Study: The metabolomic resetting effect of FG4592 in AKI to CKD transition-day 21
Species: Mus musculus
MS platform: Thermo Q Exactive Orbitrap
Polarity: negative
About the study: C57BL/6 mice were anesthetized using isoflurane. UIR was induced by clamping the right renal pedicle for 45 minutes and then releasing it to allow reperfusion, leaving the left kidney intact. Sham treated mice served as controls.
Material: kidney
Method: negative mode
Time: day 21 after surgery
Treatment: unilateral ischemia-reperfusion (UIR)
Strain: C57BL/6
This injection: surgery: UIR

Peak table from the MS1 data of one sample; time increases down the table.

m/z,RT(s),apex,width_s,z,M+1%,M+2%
327.991,388,1.1e5,4,-,-,-
253.968,388,1.0e5,4,-,-,-
268.018,388,9.0e4,4,-,-,-
175.024,388,8.8e4,9,-,-,-
433.115,388,8.5e4,6,-,-,-
196.903,388,7.7e4,9,-,-,-
269.015,388,7.5e4,4,-,-,-
286.912,388,7.4e4,5,-,-,-
244.038,388,7.1e4,4,-,-,-
373.995,388,6.9e4,3,-,-,-
199.030,388,6.5e4,4,-,-,-
132.081,388,6.2e4,3,-,-,-
216.124,388,6.1e4,4,-,-,-
217.030,388,5.7e4,5,-,-,-
377.086,388,5.3e4,5,-,-,-
176.071,388,5.0e4,4,-,-,-
231.931,388,4.9e4,4,-,-,-
132.922,388,4.7e4,4,-,-,-
337.089,388,4.6e4,7,-,-,-
345.964,388,4.2e4,6,-,-,-
312.014,388,4.2e4,4,-,-,-
232.925,388,4.0e4,5,-,-,-
255.991,388,3.9e4,4,-,-,-
199.097,388,3.9e4,73,-,-,-
340.188,388,3.9e4,5,-,-,-
273.884,388,3.7e4,26,-,-,-
280.974,388,3.7e4,5,-,-,-
329.988,388,3.6e4,5,-,-,-
404.105,388,3.5e4,4,-,-,-
191.019,388,3.4e4,5,-,-,-
365.003,388,3.4e4,7,-,-,-
498.998,388,3.2e4,4,-,-,-
333.897,388,3.1e4,4,-,-,-
343.995,388,3.1e4,9,-,-,-
258.135,388,3.0e4,7,-,-,-
194.045,388,2.9e4,8,-,-,-
286.072,388,2.7e4,4,-,-,-
232.130,388,2.4e4,4,-,-,-
204.069,389,2.1e5,5,-,-,-
272.884,389,1.7e5,43,-,-,-
540.114,389,1.6e5,4,-,-,-
277.083,389,1.3e5,5,-,-,-
192.911,389,1.2e5,13,-,-,-
371.135,389,9.6e4,4,-,-,-
550.143,389,9.1e4,3,-,-,-
273.056,389,8.0e4,4,-,-,-
299.956,389,5.7e4,4,-,-,-
283.011,389,5.0e4,4,-,-,-
233.093,389,4.9e4,3,-,-,-
154.946,389,4.8e4,4,-,-,-
209.934,389,4.7e4,5,-,-,-
347.960,389,4.3e4,4,-,-,-
500.995,389,4.2e4,4,-,-,-
316.891,389,3.7e4,10,-,-,-
275.104,389,3.6e4,8,-,-,-
313.932,389,3.4e4,13,-,-,-
334.134,389,3.2e4,8,-,-,-
242.078,389,3.0e4,16,-,-,-
259.112,389,3.0e4,6,-,-,-
335.895,389,2.6e4,4,-,-,-
206.067,389,2.4e4,58,-,-,-
407.066,390,1.5e5,4,1,17,-
206.082,391,2.1e5,6,-,-,-
247.963,391,3.4e4,69,-,-,-
116.927,392,6.0e5,3,-,-,-
122.023,392,5.0e5,23,-,-,-
134.046,392,4.4e5,60,-,-,-
248.079,392,3.9e4,4,-,-,-
284.056,392,2.8e4,3,-,-,-
335.126,392,2.8e4,3,-,-,-
143.914,392,3.4e5,147,-,-,-
295.130,392,1.2e5,4,1,27,-
294.085,392,8.3e4,3,-,-,-
279.103,392,3.3e4,3,-,-,-
117.018,392,2.6e5,17,-,-,-
401.182,393,3.8e4,4,-,-,-
247.028,393,2.5e4,3,-,-,-
96.959,393,2.5e4,15,-,-,-
326.111,393,2.5e4,3,-,-,-
93.033,394,2.4e4,4,-,-,-
227.997,394,2.2e5,5,1,10,-
423.145,394,3.1e4,3,-,-,-
455.098,395,1.7e5,5,1,18,-
151.025,395,2.8e5,26,-,-,-
137.023,395,2.7e5,3,-,-,-
87.007,395,4.0e5,3,-,-,-
200.986,395,6.2e4,5,-,-,-
394.057,396,9.9e4,3,-,-,-
231.077,396,3.8e4,4,-,-,-
505.060,396,3.7e4,2,-,-,-
182.081,396,3.6e4,6,-,-,-
230.013,396,2.8e4,5,-,-,-
280.123,396,7.9e4,4,1,22,-
331.061,396,6.4e4,3,-,-,-
367.038,396,6.4e4,3,-,-,-
369.034,397,2.4e4,3,-,-,-
225.124,397,2.6e4,4,-,-,-
172.946,398,3.3e4,95,-,-,-
467.189,398,2.7e4,3,-,-,-
404.193,399,5.1e5,3,1,20,-
175.097,399,3.7e4,5,-,-,-
332.100,399,3.3e4,3,-,-,-
87.007,399,3.9e5,7,-,-,-
170.081,399,6.0e4,5,-,-,-
153.055,399,3.7e4,33,-,-,-
145.086,399,6.6e4,14,-,-,-
214.108,400,9.5e4,6,1,12,-
459.051,400,3.1e4,10,-,-,-
241.976,400,7.2e4,8,-,-,-
195.029,400,3.9e4,5,-,-,-
399.167,400,2.9e4,3,-,-,-
137.023,401,2.6e5,6,-,-,-
127.014,401,1.5e5,535,-,-,-
321.095,401,6.6e4,4,-,-,-
188.038,401,2.6e4,4,-,-,-
244.065,401,2.3e4,10,-,-,-
116.927,402,6.1e5,15,-,-,-
248.093,402,7.3e4,6,-,-,-
170.832,402,7.1e4,27,-,-,-
456.095,402,4.3e4,4,-,-,-
135.044,403,2.0e5,20,1,10,-
163.039,403,1.7e5,5,1,9,-
184.097,403,1.2e5,4,-,-,-
401.157,403,3.9e4,4,-,-,-
172.097,403,4.1e5,6,1,10,-
165.018,403,7.4e4,336,-,-,-
168.835,403,4.5e4,27,-,-,-
242.049,404,3.5e5,5,1,11,6
278.107,407,6.9e4,3,-,-,-
273.092,407,4.1e4,4,-,-,-
247.028,408,8.6e4,4,-,-,-
118.050,408,1.8e5,16,-,-,-
241.039,408,2.9e4,4,-,-,-
137.023,409,2.7e5,18,-,-,-
117.018,409,2.5e5,20,-,-,-
260.104,409,1.2e5,4,-,-,-
230.997,409,1.1e5,5,-,-,-
954.471,409,4.8e4,4,3,132,-
218.082,409,2.8e4,5,-,-,-
295.130,409,4.6e4,4,-,-,-
219.077,409,4.4e4,4,-,-,-
259.112,409,3.6e4,4,-,-,-
87.007,410,4.4e5,10,-,-,-
185.962,410,9.3e4,185,-,-,-
297.067,410,8.2e4,3,-,-,-
208.097,410,3.1e4,8,-,-,-
404.193,411,6.2e5,4,1,20,3
347.964,411,4.2e5,4,-,-,-
350.966,411,3.1e5,4,-,-,-
171.946,411,2.6e5,191,-,-,-
348.965,411,2.6e5,4,-,-,-
355.967,411,1.8e5,4,1,14,-
196.941,411,6.7e4,5,-,-,-
467.189,411,5.7e4,3,-,-,-
162.961,411,4.8e4,4,-,-,-
343.967,411,2.9e4,4,-,-,-
118.971,411,2.9e4,5,-,-,-
208.061,411,2.4e4,5,-,-,-
236.912,411,4.6e5,5,1,7,11
164.071,411,3.5e5,37,-,-,-
124.039,411,3.1e5,22,-,-,-
124.955,411,7.6e4,6,-,-,-
633.205,411,3.3e4,5,-,-,-
116.927,412,4.9e5,4,-,-,-
160.964,412,1.1e5,5,-,-,-
198.938,412,3.8e4,6,-,-,-
228.124,412,3.4e4,6,-,-,-
116.973,412,7.0e4,6,-,-,-
126.952,412,4.7e4,6,-,-,-
272.024,412,2.7e4,4,-,-,-
134.893,412,6.2e5,1,-,-,-
109.003,412,2.7e5,31,-,-,-
348.103,412,7.0e4,3,-,-,-
115.002,412,5.9e4,362,-,-,-
274.167,412,5.8e4,9,-,-,-
87.007,413,4.4e5,3,1,5,-
215.082,413,2.6e4,3,-,-,-
331.003,413,3.0e4,4,-,-,-
245.094,413,2.6e4,10,-,-,-
200.092,413,1.4e5,17,-,-,-
218.997,414,3.6e4,5,-,-,-
415.162,414,3.4e4,3,-,-,-
203.001,415,3.2e4,4,-,-,-
202.017,416,1.1e5,5,-,-,-
699.850,416,2.4e4,2,-,-,-
230.997,417,5.6e4,4,-,-,-
260.024,417,5.0e4,4,-,-,-
214.108,417,6.6e4,4,-,-,-
116.927,417,6.2e5,6,-,-,-
240.124,417,4.3e4,5,-,-,-
268.029,418,8.9e4,4,1,16,-
156.102,418,8.2e4,16,-,-,-
275.114,418,2.4e4,8,-,-,-
117.018,419,2.5e5,5,-,-,-
243.036,419,3.2e4,16,-,-,-
375.120,420,3.8e4,7,-,-,-
279.081,420,1.8e5,3,1,14,-
124.039,421,3.4e5,9,-,-,-
255.881,421,4.1e4,64,-,-,-
144.915,421,4.9e4,177,-,-,-
195.113,421,2.8e4,3,-,-,-
313.087,421,2.5e4,4,-,-,-
109.003,421,3.0e5,10,-,-,-
261.135,421,4.0e4,9,-,-,-
146.937,421,2.9e4,159,-,-,-
243.044,422,5.0e5,4,1,10,4
197.030,423,6.9e4,16,-,-,-
333.029,423,1.0e5,3,-,-,-
116.070,423,4.9e5,65,-,-,-
87.007,423,4.4e5,19,-,-,-
226.027,423,2.5e5,5,1,12,32
215.128,423,4.9e4,34,-,-,-
257.097,423,2.7e4,2,-,-,-
418.209,423,2.6e4,2,-,-,-
296.980,424,5.6e4,5,-,-,-
446.995,425,3.2e4,3,-,-,-
119.034,425,1.2e5,279,-,-,-
242.140,425,8.6e4,5,-,-,-
416.193,425,8.2e4,3,-,-,-
170.832,425,7.2e4,93,-,-,-
228.124,425,6.7e4,5,-,-,-
210.994,425,5.2e4,5,-,-,-
279.990,425,4.0e4,5,-,-,-
301.943,425,2.7e4,3,-,-,-
484.890,425,2.7e4,1,-,-,-
299.945,425,2.5e4,2,-,-,-
269.961,425,2.5e4,5,-,-,-
238.946,425,2.5e4,2,-,-,-
486.887,425,2.5e4,2,-,-,-
272.927,426,8.4e4,3,-,-,-
150.041,426,2.4e4,14,-,-,-
109.003,426,3.4e5,7,-,-,-
274.924,426,9.4e4,3,-,-,-
275.104,426,6.2e4,3,-,-,-
276.921,426,5.7e4,3,-,-,-
455.070,426,4.8e4,7,-,-,-
490.133,426,2.4e4,4,-,-,-
261.125,427,5.1e4,13,-,-,-
166.032,427,4.9e4,4,-,-,-
317.115,427,2.6e4,5,-,-,-
281.061,427,2.4e4,4,-,-,-
187.905,428,3.1e4,37,-,-,-
367.922,428,2.9e4,6,-,-,-
340.119,429,6.1e5,4,1,11,4
277.123,429,3.7e5,4,1,14,7
368.918,429,1.2e5,6,1,26,90
302.918,429,9.2e4,6,-,-,-
372.913,429,3.6e4,6,-,-,-
303.139,429,3.5e4,5,-,-,-
361.085,429,2.8e4,3,-,-,-
327.940,429,1.3e5,6,-,-,-
304.915,429,6.5e4,6,-,-,-
266.115,429,2.4e4,2,-,-,-
215.002,430,3.1e5,4,1,10,-
268.939,430,2.6e4,6,-,-,-
305.147,430,2.5e4,5,-,-,-
164.071,430,3.8e5,20,-,-,-
147.029,430,1.9e5,524,-,-,-
329.937,430,1.1e5,6,-,-,-
300.921,430,7.4e4,6,-,-,-
331.934,430,4.0e4,6,-,-,-
264.945,431,9.3e4,6,-,-,-
266.942,431,8.6e4,6,-,-,-
446.896,431,6.4e4,6,1,41,93
151.025,431,2.8e5,31,-,-,-
223.108,432,3.0e4,5,-,-,-
171.092,432,2.6e4,2,-,-,-
219.123,432,5.4e4,8,-,-,-
326.089,432,2.7e4,3,-,-,-
176.046,432,2.4e4,38,-,-,-
149.993,433,3.5e5,4,-,-,-
189.112,433,5.5e4,7,-,-,-
109.003,434,3.6e5,5,-,-,-
137.023,434,2.9e5,18,-,-,-
126.030,434,1.2e5,99,-,-,-
215.936,434,2.4e4,80,-,-,-
430.209,435,8.3e4,4,1,38,-
206.082,435,1.5e5,5,1,12,-
215.876,435,2.9e4,98,-,-,-
184.097,436,7.9e4,6,-,-,-
339.969,437,4.5e4,3,-,-,-
134.060,437,1.7e5,4,1,9,-
222.081,437,4.4e4,4,-,-,-
180.029,438,2.6e4,9,-,-,-
249.116,438,2.5e4,15,-,-,-
313.932,439,3.0e4,22,-,-,-
213.040,440,2.8e4,9,-,-,-
112.984,440,5.9e5,52,-,-,-
122.023,440,4.9e5,92,-,-,-
109.003,440,3.7e5,3,-,-,-
377.086,440,2.5e4,90,-,-,-
153.018,441,2.4e5,6,-,-,-
166.032,441,6.9e4,4,-,-,-
281.061,441,3.3e4,3,-,-,-
143.070,442,5.0e4,67,-,-,-
210.077,442,4.6e4,6,-,-,-
317.115,442,2.4e4,5,-,-,-
109.003,443,3.5e5,4,-,-,-
391.125,443,4.7e4,3,-,-,-
232.119,443,3.1e4,2,-,-,-
266.050,443,2.4e4,3,-,-,-
87.007,444,4.2e5,15,-,-,-
137.023,444,2.7e5,5,-,-,-
332.060,444,5.9e5,3,1,13,36
359.079,444,2.2e5,4,1,14,-
296.083,444,2.1e5,3,1,11,-
396.008,444,5.8e4,3,-,-,-
422.995,444,5.2e4,3,-,-,-
291.182,444,4.8e4,14,-,-,-
178.050,445,2.7e5,6,-,-,-
134.060,445,1.4e5,5,-,-,-
379.005,445,9.7e4,3,-,-,-
118.050,445,1.8e5,45,-,-,-
261.044,445,6.7e4,7,-,-,-
379.235,445,2.4e4,13,-,-,-
150.041,446,2.5e4,19,-,-,-
263.023,446,2.9e4,3,-,-,-
291.003,446,2.7e4,16,-,-,-
280.975,446,3.8e4,20,-,-,-
345.110,446,3.6e4,10,-,-,-
186.113,447,1.3e5,6,1,11,-
307.993,447,2.6e4,13,-,-,-
149.993,448,4.5e5,11,-,-,-
243.077,448,1.2e5,4,1,14,-
244.997,448,4.4e4,18,-,-,-
213.963,448,3.9e4,6,-,-,-
266.140,449,3.9e4,5,-,-,-
368.106,449,3.3e4,3,-,-,-
157.930,449,3.0e4,22,-,-,-
133.024,450,3.6e5,4,-,-,-
199.996,450,2.8e5,4,-,-,-
271.925,450,2.2e5,4,-,-,-
246.902,450,1.3e5,4,-,-,-
153.867,450,4.0e4,13,-,-,-
237.044,450,3.9e4,5,-,-,-
95.000,450,3.2e4,3,-,-,-
235.080,450,2.7e4,9,-,-,-
135.011,450,2.4e4,26,-,-,-
269.928,451,6.1e5,4,-,-,-
149.993,451,4.9e5,8,-,-,-
87.018,451,3.2e5,4,-,-,-
250.940,451,2.2e5,4,-,-,-
252.937,451,2.0e5,4,-,-,-
254.934,451,8.8e4,3,-,-,-
302.107,451,5.2e4,7,-,-,-
410.009,451,4.9e4,4,-,-,-
412.006,451,4.3e4,4,-,-,-
247.155,451,3.0e4,10,-,-,-
155.865,451,2.7e4,21,-,-,-
142.050,451,3.1e5,189,-,-,-
387.203,451,6.9e4,4,-,-,-
258.081,451,6.6e4,4,-,-,-
303.992,451,5.2e4,4,-,-,-
218.049,451,3.2e4,4,-,-,-
446.083,451,2.6e4,5,-,-,-
234.077,452,2.0e5,9,-,-,-
160.076,452,1.0e5,5,-,-,-
190.087,453,9.1e4,11,-,-,-
272.055,453,2.9e4,4,-,-,-
117.018,453,2.8e5,59,-,-,-
272.908,453,5.1e4,3,-,-,-
456.284,453,3.8e4,4,-,-,-
270.911,453,3.7e4,4,-,-,-
236.931,453,3.7e4,4,-,-,-
340.905,453,3.6e4,4,-,-,-
247.109,453,3.4e4,3,-,-,-
297.930,453,2.9e4,2,-,-,-
416.885,453,2.7e4,3,-,-,-
274.905,453,2.6e4,3,-,-,-
299.927,453,2.5e4,3,-,-,-
109.003,454,3.8e5,11,-,-,-
245.093,454,7.4e4,5,-,-,-
234.934,454,4.6e4,4,-,-,-
338.908,454,3.1e4,3,-,-,-
194.045,454,2.6e4,11,-,-,-
299.938,455,2.8e4,2,-,-,-
297.941,455,2.5e4,3,-,-,-
411.108,456,4.0e5,4,1,19,33
375.132,456,3.0e5,4,1,17,-
255.089,456,2.7e5,3,1,14,-
438.127,456,2.7e5,4,1,18,-
493.068,456,3.0e4,2,-,-,-
168.835,457,4.8e4,79,-,-,-
159.102,458,8.5e4,28,-,-,-
149.993,458,5.1e5,3,-,-,-
116.070,460,4.8e5,15,-,-,-
172.039,460,1.4e5,4,-,-,-
216.124,461,3.1e5,4,1,11,-
203.001,461,1.9e5,4,1,9,-
242.140,461,2.4e4,8,-,-,-
150.041,461,2.4e4,12,-,-,-
293.016,462,5.8e4,4,-,-,-
288.182,462,3.3e4,10,-,-,-
256.156,462,2.9e4,3,-,-,-
245.139,462,2.9e4,10,-,-,-
448.183,463,3.4e4,2,-,-,-
315.099,463,2.6e4,4,-,-,-
431.193,463,3.7e4,3,-,-,-
109.003,464,4.2e5,9,-,-,-
401.241,465,1.3e5,3,1,17,-
